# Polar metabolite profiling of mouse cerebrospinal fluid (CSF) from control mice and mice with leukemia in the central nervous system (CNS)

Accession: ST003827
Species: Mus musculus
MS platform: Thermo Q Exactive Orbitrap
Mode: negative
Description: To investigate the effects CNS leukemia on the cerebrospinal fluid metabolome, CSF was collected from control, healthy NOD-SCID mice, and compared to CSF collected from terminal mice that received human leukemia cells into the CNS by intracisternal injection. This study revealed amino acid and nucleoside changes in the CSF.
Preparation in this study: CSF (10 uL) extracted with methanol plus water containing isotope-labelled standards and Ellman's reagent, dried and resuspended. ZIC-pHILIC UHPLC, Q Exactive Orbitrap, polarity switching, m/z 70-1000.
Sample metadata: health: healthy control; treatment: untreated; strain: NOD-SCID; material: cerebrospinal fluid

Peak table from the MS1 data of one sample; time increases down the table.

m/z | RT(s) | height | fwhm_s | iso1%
422.004 | 482 | 8.2e5 | 11 | -
122.976 | 482 | 7.0e5 | 25 | -
224.003 | 482 | 6.7e5 | 5 | -
98.025 | 482 | 6.3e5 | 56 | -
221.030 | 482 | 5.9e5 | 11 | -
280.057 | 482 | 5.3e5 | 7 | -
339.036 | 482 | 5.3e5 | 11 | -
287.022 | 482 | 5.3e5 | 10 | -
447.059 | 482 | 4.6e5 | 10 | -
337.078 | 482 | 4.4e5 | 13 | -
399.090 | 482 | 4.4e5 | 13 | -
139.051 | 482 | 4.3e5 | 11 | -
246.030 | 483 | 5.2e5 | 10 | -
336.075 | 484 | 2.7e6 | 8 | -
334.059 | 484 | 2.4e6 | 8 | -
389.074 | 484 | 2.1e6 | 19 | 21
390.049 | 484 | 1.5e6 | 14 | -
278.057 | 484 | 1.1e6 | 11 | -
321.047 | 484 | 1.1e6 | 11 | -
350.054 | 484 | 9.4e5 | 8 | -
436.079 | 484 | 8.9e5 | 14 | -
404.065 | 484 | 7.9e5 | 7 | -
205.036 | 484 | 6.2e5 | 24 | -
393.068 | 484 | 6.1e5 | 19 | -
467.086 | 484 | 5.6e5 | 11 | -
466.102 | 484 | 5.0e5 | 8 | -
378.086 | 484 | 4.8e5 | 13 | -
193.008 | 484 | 4.2e5 | 10 | -
366.086 | 484 | 4.2e5 | 10 | -
355.015 | 484 | 4.0e5 | 3 | -
325.067 | 484 | 3.9e5 | 13 | -
361.023 | 484 | 3.9e5 | 21 | -
406.081 | 484 | 3.9e5 | 14 | -
363.074 | 485 | 1.1e6 | 20 | -
321.064 | 485 | 9.6e5 | 14 | -
251.997 | 485 | 8.8e5 | 19 | -
311.008 | 485 | 8.8e5 | 8 | -
335.077 | 485 | 8.6e5 | 9 | -
405.049 | 485 | 7.3e5 | 8 | -
350.080 | 485 | 5.8e5 | 10 | -
463.090 | 485 | 5.7e5 | 24 | -
104.991 | 485 | 5.2e5 | 11 | -
332.062 | 485 | 4.9e5 | 13 | -
125.036 | 485 | 4.4e5 | 13 | -
464.087 | 485 | 4.4e5 | 19 | -
346.059 | 485 | 3.9e5 | 10 | -
351.074 | 487 | 3.3e6 | 10 | 13
378.049 | 487 | 3.0e6 | 11 | 16
377.054 | 487 | 1.3e6 | 14 | -
421.080 | 487 | 9.4e5 | 17 | -
380.065 | 487 | 6.6e5 | 14 | -
393.049 | 487 | 6.1e5 | 9 | -
277.022 | 487 | 4.4e5 | 8 | -
495.080 | 487 | 2.6e6 | 10 | 25
362.042 | 487 | 1.9e6 | 10 | -
160.025 | 487 | 1.7e6 | 52 | -
363.057 | 487 | 1.2e6 | 17 | 29
389.054 | 487 | 8.2e5 | 28 | -
475.054 | 487 | 6.9e5 | 10 | -
435.059 | 487 | 5.4e5 | 8 | -
137.105 | 487 | 4.9e5 | 14 | -
348.038 | 487 | 4.3e5 | 10 | -
138.986 | 487 | 4.0e5 | 6 | -
255.062 | 487 | 3.9e5 | 11 | -
258.062 | 487 | 3.9e5 | 9 | -
387.038 | 488 | 4.8e6 | 8 | 16
364.070 | 488 | 2.7e6 | 9 | 29
361.058 | 488 | 2.1e6 | 16 | -
333.028 | 489 | 3.7e6 | 10 | -
332.044 | 489 | 2.9e6 | 16 | -
351.038 | 489 | 2.3e6 | 15 | -
464.073 | 489 | 1.5e6 | 11 | -
386.042 | 489 | 1.2e6 | 6 | -
433.080 | 489 | 1.2e6 | 13 | -
327.048 | 489 | 1.1e6 | 9 | -
153.067 | 489 | 1.1e6 | 68 | -
332.032 | 489 | 8.6e5 | 10 | -
356.084 | 489 | 8.3e5 | 7 | -
345.027 | 489 | 8.1e5 | 13 | -
494.084 | 489 | 6.2e5 | 14 | -
321.028 | 489 | 6.0e5 | 8 | -
381.049 | 489 | 5.8e5 | 8 | -
477.070 | 489 | 5.4e5 | 6 | -
375.038 | 489 | 5.1e5 | 5 | -
137.025 | 489 | 4.8e5 | 13 | -
164.057 | 489 | 4.6e5 | 11 | -
370.064 | 490 | 4.5e5 | 16 | -
104.035 | 490 | 5.9e5 | 25 | -
193.055 | 490 | 5.3e5 | 6 | -
100.988 | 490 | 4.8e5 | 16 | -
290.057 | 492 | 1.7e6 | 14 | -
335.016 | 492 | 1.4e6 | 16 | -
364.042 | 492 | 9.3e5 | 15 | -
507.080 | 492 | 7.8e5 | 15 | -
266.999 | 492 | 6.0e5 | 10 | -
366.998 | 492 | 4.3e5 | 17 | -
253.093 | 492 | 4.0e5 | 5 | -
234.062 | 493 | 3.4e6 | 29 | -
376.051 | 493 | 1.3e6 | 14 | -
155.018 | 493 | 1.2e6 | 33 | -
